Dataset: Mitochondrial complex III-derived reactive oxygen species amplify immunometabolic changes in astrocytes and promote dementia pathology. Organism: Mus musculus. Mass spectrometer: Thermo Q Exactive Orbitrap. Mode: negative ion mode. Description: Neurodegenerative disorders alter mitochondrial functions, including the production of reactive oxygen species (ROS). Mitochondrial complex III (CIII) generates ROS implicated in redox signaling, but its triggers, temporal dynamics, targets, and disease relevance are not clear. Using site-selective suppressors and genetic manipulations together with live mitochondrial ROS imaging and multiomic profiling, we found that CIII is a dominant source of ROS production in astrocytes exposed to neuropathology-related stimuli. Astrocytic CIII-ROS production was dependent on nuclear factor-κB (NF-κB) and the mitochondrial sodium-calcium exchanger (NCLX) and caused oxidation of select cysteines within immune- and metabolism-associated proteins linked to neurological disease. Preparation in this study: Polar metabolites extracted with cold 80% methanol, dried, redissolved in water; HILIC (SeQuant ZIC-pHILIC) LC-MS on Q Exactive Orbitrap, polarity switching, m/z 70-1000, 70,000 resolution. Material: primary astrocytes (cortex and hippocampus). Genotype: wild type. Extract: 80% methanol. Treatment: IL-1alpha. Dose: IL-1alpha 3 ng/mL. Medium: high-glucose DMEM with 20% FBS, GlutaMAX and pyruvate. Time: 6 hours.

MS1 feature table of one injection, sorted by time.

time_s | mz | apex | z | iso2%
126 | 528.272 | 1.6e5 | 1 | -
126 | 277.180 | 1.3e5 | - | -
126 | 236.096 | 8.2e4 | - | -
126 | 375.158 | 7.9e4 | - | -
126 | 295.155 | 4.8e4 | - | -
126 | 255.124 | 3.6e4 | - | -
126 | 215.033 | 3.1e4 | - | -
127 | 213.186 | 3.4e5 | 1 | -
127 | 288.218 | 4.3e4 | - | -
127 | 584.383 | 4.1e4 | - | -
127 | 215.038 | 4.0e4 | - | -
127 | 192.066 | 3.9e4 | - | -
127 | 145.025 | 3.0e4 | - | -
127 | 283.080 | 2.8e4 | - | -
127 | 630.377 | 2.8e4 | - | -
128 | 584.356 | 6.5e4 | - | -
128 | 582.342 | 6.3e4 | - | -
128 | 603.350 | 4.8e4 | - | -
128 | 296.044 | 4.7e4 | - | -
128 | 604.362 | 4.2e4 | - | -
128 | 628.361 | 3.8e4 | - | -
128 | 183.041 | 3.2e4 | - | -
128 | 626.345 | 3.1e4 | - | -
128 | 96.960 | 3.0e4 | - | -
128 | 351.127 | 2.5e4 | - | -
128 | 564.366 | 2.5e4 | - | -
130 | 271.228 | 2.2e5 | 1 | -
130 | 241.181 | 1.0e5 | - | -
130 | 269.139 | 8.7e4 | - | -
130 | 492.346 | 8.5e4 | - | -
130 | 458.349 | 6.3e4 | - | -
130 | 270.207 | 5.9e4 | - | -
130 | 526.293 | 5.6e4 | - | -
130 | 329.152 | 5.6e4 | - | -
130 | 155.027 | 4.5e4 | - | -
130 | 528.308 | 4.3e4 | - | -
130 | 558.333 | 4.1e4 | - | -
130 | 365.138 | 3.5e4 | - | -
130 | 566.346 | 3.5e4 | - | -
130 | 778.571 | 3.1e4 | - | -
130 | 181.025 | 2.4e4 | - | -
131 | 156.912 | 2.7e5 | - | -
131 | 158.910 | 1.2e5 | - | -
131 | 464.314 | 1.1e5 | - | -
131 | 259.137 | 7.7e4 | - | -
131 | 313.238 | 7.1e4 | - | -
131 | 112.922 | 6.0e4 | - | -
131 | 241.108 | 4.3e4 | - | -
131 | 299.201 | 3.4e4 | - | -
132 | 602.346 | 1.2e5 | - | -
132 | 482.294 | 1.1e5 | - | -
132 | 309.170 | 6.6e4 | - | -
132 | 283.191 | 6.2e4 | - | -
132 | 197.154 | 5.6e4 | - | -
132 | 417.213 | 4.1e4 | - | -
132 | 279.196 | 4.0e4 | - | -
132 | 239.165 | 3.6e4 | - | -
132 | 179.046 | 3.3e4 | - | -
133 | 215.165 | 7.7e4 | - | -
133 | 315.254 | 6.9e4 | - | -
133 | 556.352 | 5.8e4 | - | -
133 | 568.362 | 5.4e4 | - | -
133 | 249.149 | 4.5e4 | - | -
133 | 341.160 | 3.9e4 | - | -
134 | 185.154 | 2.4e5 | 1 | -
134 | 578.346 | 4.4e4 | - | -
134 | 153.868 | 3.3e4 | - | -
136 | 556.324 | 1.2e5 | 1 | -
136 | 462.299 | 8.3e4 | 1 | -
136 | 401.087 | 8.2e4 | - | -
136 | 530.301 | 7.2e4 | - | -
136 | 538.351 | 5.7e4 | - | -
136 | 227.165 | 5.5e4 | - | -
136 | 483.297 | 3.3e4 | - | -
136 | 183.139 | 2.8e4 | - | -
136 | 141.067 | 2.4e4 | - | -
137 | 230.997 | 2.1e5 | - | -
137 | 500.278 | 2.0e5 | 1 | -
137 | 367.064 | 1.6e5 | 1 | -
137 | 524.278 | 9.8e4 | 1 | -
137 | 540.330 | 6.2e4 | - | -
137 | 239.092 | 3.7e4 | - | -
137 | 481.313 | 2.3e4 | - | -
138 | 552.330 | 1.3e5 | 1 | -
138 | 478.293 | 9.9e4 | - | -
138 | 165.030 | 5.0e4 | - | -
138 | 790.531 | 2.7e4 | - | -
138 | 179.071 | 2.6e4 | - | -
138 | 532.298 | 2.5e4 | - | -
139 | 154.062 | 3.0e4 | - | -
139 | 250.145 | 2.4e4 | - | -
141 | 480.310 | 7.7e4 | - | -
141 | 253.144 | 7.5e4 | - | -
141 | 255.160 | 2.5e4 | - | -
141 | 201.149 | 2.4e4 | - | -
142 | 213.149 | 2.1e5 | 1 | -
142 | 436.283 | 1.2e5 | 1 | -
142 | 526.315 | 5.6e4 | - | -
142 | 170.021 | 3.2e4 | - | -
142 | 479.297 | 2.9e4 | - | -
142 | 225.007 | 2.6e4 | - | -
142 | 215.129 | 2.5e4 | - | -
143 | 243.196 | 5.1e4 | - | -
143 | 169.123 | 5.1e4 | - | -
143 | 285.207 | 5.0e4 | - | -
143 | 236.078 | 2.8e4 | - | -
144 | 249.032 | 3.8e4 | - | -
144 | 293.645 | 3.0e4 | - | -
147 | 452.278 | 6.5e4 | 1 | -
147 | 483.169 | 3.8e4 | - | -
148 | 187.134 | 6.9e4 | - | -
148 | 169.087 | 5.2e4 | - | -
148 | 144.045 | 4.2e4 | - | -
148 | 254.030 | 3.9e4 | - | -
148 | 187.010 | 2.6e4 | - | -
149 | 270.025 | 1.1e5 | - | -
149 | 188.056 | 2.2e4 | - | -
151 | 270.117 | 4.3e4 | - | -
151 | 220.101 | 3.0e4 | - | -
152 | 351.217 | 8.8e4 | 1 | -
152 | 248.080 | 5.2e4 | - | -
152 | 387.194 | 3.4e4 | - | -
152 | 229.181 | 3.4e4 | - | -
152 | 182.009 | 2.7e4 | - | -
152 | 171.005 | 2.4e4 | - | -
153 | 199.134 | 7.2e4 | - | -
153 | 287.223 | 3.1e4 | - | -
153 | 208.934 | 2.6e4 | - | -
153 | 167.020 | 2.3e4 | - | -
154 | 155.108 | 3.9e4 | - | -
154 | 177.092 | 3.8e4 | - | -
154 | 790.534 | 2.4e4 | - | -
156 | 329.190 | 9.9e4 | 1 | -
156 | 201.113 | 5.7e4 | - | -
156 | 524.299 | 3.7e4 | - | -
156 | 160.907 | 2.8e4 | - | -
158 | 183.004 | 3.5e4 | - | -
158 | 277.017 | 2.8e4 | - | -
160 | 144.111 | 6.3e4 | - | -
161 | 215.165 | 1.2e5 | 1 | -
161 | 599.320 | 4.1e4 | - | -
161 | 619.288 | 3.7e4 | - | -
161 | 522.283 | 3.5e4 | - | -
161 | 597.304 | 2.4e4 | - | -
162 | 187.040 | 2.8e4 | - | -
162 | 227.129 | 2.8e4 | - | -
163 | 211.097 | 1.8e5 | 1 | -
163 | 173.118 | 5.8e4 | - | -
165 | 239.032 | 4.1e4 | - | -
165 | 213.077 | 2.3e4 | - | -
166 | 221.118 | 5.7e4 | - | -
166 | 121.040 | 2.9e4 | - | -
167 | 226.018 | 5.3e4 | - | -
169 | 351.033 | 8.2e4 | 1 | -
169 | 274.048 | 2.5e4 | - | -
170 | 281.059 | 6.8e4 | - | -
171 | 168.103 | 6.0e4 | - | -
172 | 185.118 | 8.8e4 | - | -
172 | 301.107 | 7.5e4 | - | -
172 | 235.120 | 4.9e4 | - | -
174 | 201.149 | 9.7e4 | - | -
174 | 278.152 | 7.6e4 | - | -
174 | 301.157 | 4.7e4 | - | -
174 | 329.169 | 2.7e4 | - | -
174 | 303.104 | 2.5e4 | - | -
174 | 353.233 | 2.3e4 | - | -
175 | 171.102 | 2.1e5 | 1 | -
175 | 159.102 | 1.7e5 | - | -
175 | 188.039 | 1.0e5 | - | -
175 | 245.139 | 4.6e4 | - | -
175 | 213.113 | 3.9e4 | - | -
175 | 197.082 | 3.1e4 | - | -
175 | 203.002 | 2.9e4 | - | -
175 | 305.172 | 2.6e4 | - | -
176 | 448.306 | 2.6e5 | 1 | -
176 | 145.087 | 6.7e4 | - | -
178 | 238.128 | 2.4e4 | - | -
179 | 228.160 | 9.7e4 | - | -
179 | 159.015 | 8.5e4 | - | -
179 | 117.004 | 3.3e4 | - | -
182 | 112.980 | 4.9e4 | - | -
184 | 514.284 | 3.4e4 | - | -
184 | 194.046 | 2.3e4 | - | -
185 | 165.067 | 2.8e4 | - | -
185 | 171.831 | 2.5e4 | - | -
187 | 211.010 | 7.0e4 | - | -
187 | 169.834 | 4.6e4 | - | -
187 | 167.836 | 4.1e4 | - | -
188 | 239.997 | 3.3e4 | - | -
188 | 201.021 | 2.7e4 | - | -
189 | 172.991 | 2.2e5 | - | -
189 | 182.046 | 1.7e5 | - | -
189 | 194.988 | 1.4e5 | - | -
189 | 174.986 | 1.2e5 | - | -
189 | 248.960 | 6.1e4 | - | -
189 | 152.978 | 4.2e4 | - | -
189 | 172.941 | 3.0e4 | - | -
190 | 226.978 | 1.7e5 | - | -
192 | 197.963 | 1.7e5 | - | -
192 | 170.944 | 8.9e4 | - | -
192 | 103.976 | 2.4e4 | - | -
193 | 113.018 | 3.7e4 | - | -
193 | 74.962 | 2.8e4 | - | -
194 | 112.989 | 1.5e5 | - | -
197 | 165.979 | 7.3e4 | - | -
198 | 101.981 | 3.9e4 | - | -
198 | 222.937 | 3.6e4 | - | -
198 | 114.936 | 3.2e4 | - | -
201 | 163.040 | 5.6e4 | - | -
201 | 162.894 | 3.8e4 | - | -
202 | 114.936 | 3.8e4 | - | -
203 | 160.907 | 2.3e4 | - | -
205 | 160.897 | 3.8e4 | - | -
206 | 183.102 | 1.1e5 | 1 | -
206 | 118.904 | 9.2e4 | - | -
206 | 116.907 | 8.9e4 | - | -
206 | 121.041 | 5.8e4 | - | -
207 | 120.901 | 3.0e4 | - | -
207 | 141.923 | 2.5e4 | - | -
207 | 180.926 | 2.2e4 | - | -
210 | 199.007 | 3.6e4 | - | -
212 | 92.928 | 8.5e4 | - | -
212 | 201.021 | 2.7e4 | - | -
214 | 94.925 | 5.7e4 | - | -
215 | 277.059 | 1.3e5 | - | -
216 | 279.056 | 4.8e4 | - | -
216 | 121.041 | 3.7e4 | - | -
216 | 304.078 | 3.7e4 | - | -
218 | 241.083 | 8.7e4 | - | -
218 | 301.104 | 4.7e4 | - | -
218 | 114.936 | 3.9e4 | - | -
223 | 100.946 | 2.3e5 | - | -
223 | 149.061 | 6.3e4 | - | -
223 | 141.012 | 2.4e4 | - | -
226 | 165.078 | 2.9e4 | - | -
228 | 182.988 | 4.8e4 | - | -
230 | 188.986 | 1.2e5 | - | -
230 | 204.970 | 5.4e4 | - | -
231 | 204.034 | 3.7e4 | - | -
232 | 119.947 | 2.6e5 | - | -
235 | 100.985 | 5.0e4 | - | -
235 | 156.965 | 3.5e4 | - | -
238 | 236.093 | 3.8e4 | - | -
239 | 159.066 | 1.2e5 | - | -
242 | 281.124 | 4.3e4 | - | -
244 | 202.108 | 7.3e4 | - | -
244 | 105.019 | 7.1e4 | - | -
246 | 121.944 | 8.9e4 | - | -
249 | 206.082 | 2.1e5 | 1 | -
249 | 250.069 | 2.5e4 | - | -
251 | 204.043 | 1.7e5 | 1 | 32
252 | 150.056 | 1.6e5 | - | -
252 | 131.071 | 8.7e4 | - | -
252 | 105.019 | 6.9e4 | - | -
252 | 138.056 | 4.4e4 | - | -
253 | 114.936 | 4.9e4 | - | -
257 | 165.055 | 8.7e4 | - | -
257 | 217.108 | 4.8e4 | - | -
264 | 169.087 | 9.5e4 | - | -
264 | 173.118 | 5.3e4 | - | -
264 | 353.030 | 2.6e4 | - | -
265 | 432.989 | 3.4e4 | - | -
266 | 170.833 | 5.8e4 | - | -
266 | 116.043 | 2.8e4 | - | -
266 | 352.040 | 2.2e4 | - | -
268 | 371.059 | 1.8e5 | 1 | -
268 | 411.007 | 1.3e5 | 1 | 41
268 | 447.078 | 5.5e4 | 1 | -
268 | 438.026 | 4.9e4 | - | -
268 | 495.060 | 4.3e4 | 1 | -
268 | 517.042 | 3.8e4 | - | -
268 | 729.087 | 3.0e4 | - | -
268 | 88.264 | 2.4e4 | - | -
269 | 375.030 | 1.4e5 | 1 | -
269 | 435.052 | 9.4e4 | 1 | -
269 | 372.156 | 3.3e4 | - | -
269 | 391.005 | 3.1e4 | - | -
269 | 473.007 | 2.5e4 | - | -
270 | 457.033 | 8.2e4 | 1 | -
273 | 168.999 | 3.3e4 | - | -
274 | 263.044 | 1.8e5 | 1 | 30
274 | 290.063 | 5.1e4 | - | -
276 | 227.067 | 1.2e5 | 1 | -
276 | 287.088 | 5.0e4 | - | -
280 | 281.010 | 2.5e4 | - | -
281 | 114.936 | 3.4e4 | - | -
281 | 183.066 | 2.4e4 | - | -
288 | 192.066 | 3.2e5 | - | -
289 | 158.082 | 1.8e5 | 1 | -
294 | 220.065 | 3.1e4 | - | -
296 | 131.071 | 8.2e4 | - | -
297 | 241.018 | 4.9e4 | - | -
298 | 128.018 | 5.0e4 | - | -
298 | 114.936 | 3.8e4 | - | -
300 | 201.015 | 2.5e4 | - | -
301 | 105.019 | 6.9e4 | - | -
301 | 141.011 | 2.6e4 | - | -
302 | 246.981 | 6.8e4 | - | -
304 | 160.907 | 2.7e4 | - | -
305 | 209.949 | 1.2e5 | - | -
305 | 143.991 | 1.1e5 | - | -
309 | 188.093 | 5.8e4 | - | -
309 | 201.035 | 2.7e4 | - | -
310 | 114.936 | 3.1e4 | - | -
310 | 259.016 | 2.3e4 | - | -
311 | 149.028 | 2.7e4 | - | -
313 | 201.017 | 3.1e4 | - | -
313 | 141.011 | 2.8e4 | - | -
314 | 249.063 | 8.4e4 | - | -
317 | 260.054 | 4.5e4 | - | -
317 | 236.009 | 3.9e4 | - | -
317 | 263.028 | 3.5e4 | - | -
317 | 114.936 | 3.0e4 | - | -
318 | 323.021 | 4.1e4 | - | -
318 | 134.061 | 3.5e4 | - | -
321 | 405.024 | 2.7e4 | - | -
321 | 141.011 | 2.7e4 | - | -
323 | 141.023 | 2.7e4 | - | -
325 | 116.972 | 2.6e5 | - | -
325 | 130.033 | 3.0e4 | - | -
325 | 341.018 | 2.4e4 | - | -
326 | 174.023 | 8.7e4 | - | -
326 | 188.035 | 4.6e4 | - | -
327 | 118.969 | 8.7e4 | - | -
327 | 201.016 | 3.5e4 | - | -
329 | 198.088 | 2.9e5 | 1 | -
333 | 181.009 | 1.7e5 | - | -
333 | 153.981 | 2.2e4 | - | -
334 | 263.012 | 3.3e4 | - | -
335 | 106.041 | 2.5e5 | - | -
335 | 234.080 | 2.1e5 | 1 | -
335 | 194.046 | 3.2e4 | - | -
335 | 130.041 | 2.7e4 | - | -
335 | 342.984 | 2.7e4 | - | -
337 | 268.140 | 3.4e4 | - | -
338 | 128.072 | 5.9e4 | - | -
338 | 141.023 | 2.6e4 | - | -
339 | 208.119 | 3.6e4 | - | -
339 | 368.006 | 2.2e4 | - | -
342 | 172.061 | 1.3e5 | 1 | -
342 | 146.028 | 3.2e4 | - | -
342 | 256.026 | 2.4e4 | - | -
343 | 186.113 | 4.0e4 | - | -
343 | 199.097 | 3.6e4 | - | -
343 | 141.011 | 3.1e4 | - | -
344 | 114.936 | 3.7e4 | - | -
346 | 117.056 | 2.6e5 | 1 | -
346 | 422.990 | 2.5e4 | - | -
346 | 328.151 | 2.3e4 | - | -
347 | 176.038 | 7.8e4 | - | -
348 | 195.114 | 4.0e4 | - | -
348 | 260.981 | 3.8e4 | - | -
350 | 340.987 | 5.1e4 | - | -
352 | 135.020 | 6.8e4 | - | -
352 | 110.036 | 3.1e4 | - | -
354 | 147.066 | 7.4e4 | - | -
354 | 208.065 | 6.7e4 | - | -
354 | 203.002 | 3.3e4 | - | -
354 | 173.104 | 2.3e4 | - | -
355 | 91.030 | 6.5e4 | - | -
355 | 141.022 | 2.7e4 | - | -
355 | 206.049 | 2.6e4 | - | -
355 | 302.027 | 2.3e4 | - | -
356 | 82.030 | 2.6e4 | - | -
357 | 133.052 | 4.8e4 | - | -
357 | 114.936 | 3.8e4 | - | -
359 | 141.011 | 3.2e4 | - | -
360 | 133.992 | 9.9e4 | - | -
360 | 279.039 | 8.4e4 | - | -
360 | 168.836 | 3.6e4 | - | -
360 | 120.057 | 3.2e4 | - | -
360 | 172.830 | 3.1e4 | - | -
361 | 306.058 | 4.1e4 | - | -
361 | 114.936 | 3.8e4 | - | -
361 | 281.036 | 2.9e4 | - | -
363 | 243.062 | 2.3e5 | 1 | -
363 | 383.029 | 5.6e4 | - | -
363 | 303.083 | 3.4e4 | - | -
365 | 232.975 | 2.3e4 | - | -
366 | 201.035 | 4.5e4 | - | -
366 | 105.046 | 3.3e4 | - | -
366 | 130.041 | 2.4e4 | - | -
366 | 117.929 | 2.4e4 | - | -
368 | 195.087 | 8.2e4 | - | -
369 | 177.022 | 9.7e4 | - | -
369 | 144.103 | 4.0e4 | - | -
369 | 305.099 | 3.5e4 | - | -
370 | 245.078 | 9.1e4 | - | -
370 | 515.174 | 4.4e4 | - | -
370 | 212.002 | 2.5e4 | - | -
372 | 161.082 | 2.4e5 | 1 | -
372 | 225.098 | 1.8e5 | - | -
372 | 151.061 | 4.8e4 | - | -
372 | 145.098 | 3.1e4 | - | -
372 | 342.966 | 2.5e4 | - | -
372 | 201.053 | 2.5e4 | - | -
373 | 146.908 | 3.6e4 | - | -
373 | 281.054 | 3.1e4 | - | -
374 | 118.041 | 3.7e4 | - | -
374 | 114.936 | 3.4e4 | - | -
